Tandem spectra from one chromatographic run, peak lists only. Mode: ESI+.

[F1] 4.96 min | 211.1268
70.032 59 | 71.035 9 | 86.067 21 | 92.990 11 | 98.031 77 | 114.062 29 | 138.103 73 | 140.120 10 | 153.042 20 | 154.051 100 | 155.132 20 | 166.101 10 | 183.130 33 | 211.126 95

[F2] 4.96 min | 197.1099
70.031 35 | 72.048 10 | 98.030 63 | 100.046 13 | 112.000 5 | 124.087 39 | 126.053 6 | 141.115 18 | 152.082 5 | 153.044 20 | 154.052 100 | 169.112 37 | 180.083 9 | 197.110 25

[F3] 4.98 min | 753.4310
70.032 16 | 84.014 13 | 102.027 34 | 115.060 62 | 136.051 40 | 198.105 24 | 226.102 100 | 231.081 17 | 268.251 20 | 389.175 15 | 398.283 32 | 554.788 18 | 555.286 18 | 753.431 20

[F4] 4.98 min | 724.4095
70.031 16 | 86.066 19 | 102.027 49 | 115.060 100 | 136.051 97 | 198.106 19 | 226.103 96 | 227.105 19 | 231.082 24 | 302.122 19 | 368.269 33 | 389.176 18 | 540.772 20 | 724.411 17

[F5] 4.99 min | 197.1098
70.032 47 | 72.048 17 | 98.031 65 | 100.047 14 | 112.085 6 | 124.085 49 | 137.046 10 | 141.114 15 | 153.043 20 | 154.052 100 | 155.058 11 | 169.111 26 | 181.087 5 | 197.110 29

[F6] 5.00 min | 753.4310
70.031 31 | 102.027 45 | 115.060 78 | 136.051 47 | 198.106 31 | 226.103 100 | 231.080 26 | 268.249 21 | 370.287 24 | 389.174 18 | 398.284 33 | 554.785 27 | 555.283 18 | 753.433 19

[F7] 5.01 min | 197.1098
70.032 35 | 72.047 21 | 98.032 51 | 98.945 5 | 100.047 16 | 112.001 9 | 124.087 31 | 141.114 15 | 153.044 13 | 154.051 100 | 155.050 4 | 169.112 29 | 195.095 7 | 197.109 36

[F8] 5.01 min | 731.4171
86.065 17 | 102.027 42 | 115.060 90 | 136.052 77 | 198.106 23 | 226.102 100 | 231.081 17 | 382.287 32 | 389.174 20 | 540.767 18 | 541.273 16 | 620.306 18 | 644.013 18 | 731.421 24

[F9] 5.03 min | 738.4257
70.031 20 | 86.066 16 | 102.026 33 | 115.060 77 | 136.051 48 | 198.105 34 | 226.102 100 | 231.082 26 | 368.271 42 | 389.174 21 | 554.784 32 | 555.286 22 | 644.011 33 | 738.423 30

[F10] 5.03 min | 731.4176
70.032 15 | 84.013 14 | 86.066 18 | 102.026 44 | 115.060 77 | 136.051 67 | 198.105 17 | 226.102 100 | 227.105 14 | 382.289 47 | 389.175 18 | 540.767 21 | 644.011 21 | 731.416 26

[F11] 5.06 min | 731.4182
70.032 25 | 86.066 15 | 102.026 44 | 115.060 67 | 136.051 57 | 141.078 14 | 198.105 22 | 226.102 100 | 227.105 14 | 231.081 19 | 249.144 13 | 382.289 35 | 389.174 16 | 644.011 34

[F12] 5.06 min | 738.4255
70.032 12 | 102.027 45 | 115.060 73 | 136.051 54 | 198.106 16 | 226.102 100 | 227.105 14 | 231.080 24 | 368.271 36 | 389.175 14 | 554.786 22 | 555.287 22 | 644.012 52 | 738.425 25

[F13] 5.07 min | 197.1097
70.032 24 | 72.048 6 | 98.031 31 | 98.949 6 | 99.034 5 | 100.047 9 | 124.087 45 | 141.116 13 | 152.083 5 | 153.043 13 | 154.051 100 | 169.112 30 | 195.096 5 | 197.110 32

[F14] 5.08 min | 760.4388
70.031 14 | 102.026 30 | 115.060 48 | 136.051 37 | 198.105 21 | 226.103 100 | 231.082 20 | 282.268 23 | 384.305 21 | 389.173 18 | 412.300 42 | 554.784 24 | 555.286 21 | 760.441 23

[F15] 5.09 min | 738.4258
70.032 17 | 86.066 16 | 102.026 25 | 115.059 53 | 136.051 41 | 198.103 22 | 226.103 87 | 231.080 17 | 368.270 20 | 389.173 19 | 555.285 15 | 644.010 100 | 645.011 18 | 738.424 27

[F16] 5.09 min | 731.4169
102.028 31 | 115.060 100 | 136.052 38 | 198.105 18 | 226.103 80 | 227.107 14 | 302.127 14 | 368.270 13 | 382.287 26 | 389.175 14 | 540.767 19 | 622.030 25 | 644.010 56 | 731.413 21

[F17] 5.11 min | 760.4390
102.025 31 | 115.060 60 | 136.051 40 | 198.105 26 | 226.103 100 | 227.105 19 | 231.081 18 | 282.267 21 | 384.303 22 | 389.173 19 | 412.298 37 | 554.785 22 | 555.285 19 | 760.435 19

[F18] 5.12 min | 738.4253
102.026 32 | 115.009 17 | 115.060 43 | 136.051 30 | 198.107 15 | 226.103 61 | 231.081 21 | 368.270 11 | 382.287 15 | 389.172 14 | 547.773 14 | 554.786 13 | 644.011 100 | 645.012 19

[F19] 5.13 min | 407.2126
100.083 3 | 130.975 4 | 164.965 4 | 183.094 3 | 187.012 4 | 197.113 4 | 211.128 10 | 213.074 6 | 217.104 13 | 363.184 26 | 364.186 8 | 405.198 6 | 405.292 5 | 407.212 100

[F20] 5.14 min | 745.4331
70.031 17 | 102.026 29 | 115.060 59 | 136.051 33 | 198.105 21 | 226.102 100 | 227.106 15 | 231.082 28 | 249.144 10 | 382.286 33 | 389.176 18 | 554.785 21 | 555.286 19 | 745.433 17

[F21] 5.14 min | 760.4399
102.026 53 | 115.061 98 | 136.051 39 | 198.106 27 | 226.102 100 | 231.083 26 | 384.302 20 | 389.174 23 | 412.301 42 | 554.786 32 | 756.932 25 | 757.413 22 | 757.917 21 | 760.438 20

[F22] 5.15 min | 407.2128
107.024 8 | 164.964 6 | 197.107 9 | 211.126 16 | 213.069 7 | 213.147 6 | 214.074 6 | 217.106 13 | 363.184 19 | 364.188 6 | 391.217 7 | 405.196 18 | 407.212 100

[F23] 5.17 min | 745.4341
70.032 14 | 86.066 13 | 102.027 43 | 115.059 63 | 136.052 42 | 198.104 26 | 226.102 100 | 227.106 12 | 231.081 14 | 382.289 39 | 389.174 21 | 554.787 21 | 555.282 23 | 745.431 13

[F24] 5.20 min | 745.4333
70.031 15 | 86.065 18 | 102.026 43 | 115.060 45 | 136.052 39 | 198.104 28 | 226.101 100 | 227.104 18 | 231.081 19 | 330.140 19 | 382.289 24 | 620.314 12 | 622.033 16 | 745.431 16

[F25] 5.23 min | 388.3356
84.050 5 | 95.062 6 | 114.063 13 | 130.977 8 | 132.076 71 | 133.079 4 | 148.988 10 | 150.090 10 | 169.078 6 | 191.005 4 | 283.250 100 | 284.255 21 | 388.338 15

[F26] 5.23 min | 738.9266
86.067 7 | 102.028 15 | 115.059 26 | 136.053 12 | 137.053 6 | 141.080 6 | 198.105 6 | 226.102 37 | 389.176 12 | 396.304 18 | 622.033 6 | 644.012 100 | 645.016 14 | 729.425 7

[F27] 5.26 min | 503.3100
102.063 5 | 226.148 4 | 254.116 5 | 283.250 80 | 284.253 8 | 361.212 11 | 362.207 5 | 442.323 4 | 450.424 7 | 459.312 6 | 485.287 5 | 486.314 4 | 503.310 100

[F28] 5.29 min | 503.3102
102.063 7 | 130.977 9 | 283.252 100 | 284.253 16 | 361.209 8 | 379.215 5 | 459.321 11 | 461.331 6 | 485.294 7 | 486.305 5 | 503.310 90

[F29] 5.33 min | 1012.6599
227.158 19 | 326.234 13 | 328.202 60 | 329.206 10 | 441.288 100 | 442.290 25 | 459.277 9 | 554.378 57 | 555.383 25 | 572.363 10 | 653.448 33 | 654.452 12 | 685.449 48 | 686.454 26

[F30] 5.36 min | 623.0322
289.931 8 | 331.943 13 | 351.951 9 | 393.963 24 | 413.970 16 | 415.967 12 | 455.982 21 | 457.979 8 | 475.989 24 | 477.985 39 | 540.003 100 | 541.006 10 | 558.016 33 | 623.031 77

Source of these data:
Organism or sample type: Bacillus sp.
Instrument: impact HD
Run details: material: culture extract of skin isolate; extract: SPE HLB, 100% MeOH elution; medium: TSB; setting: human skin isolate
Project: Human Skin Microbiome Isolates
Keywords: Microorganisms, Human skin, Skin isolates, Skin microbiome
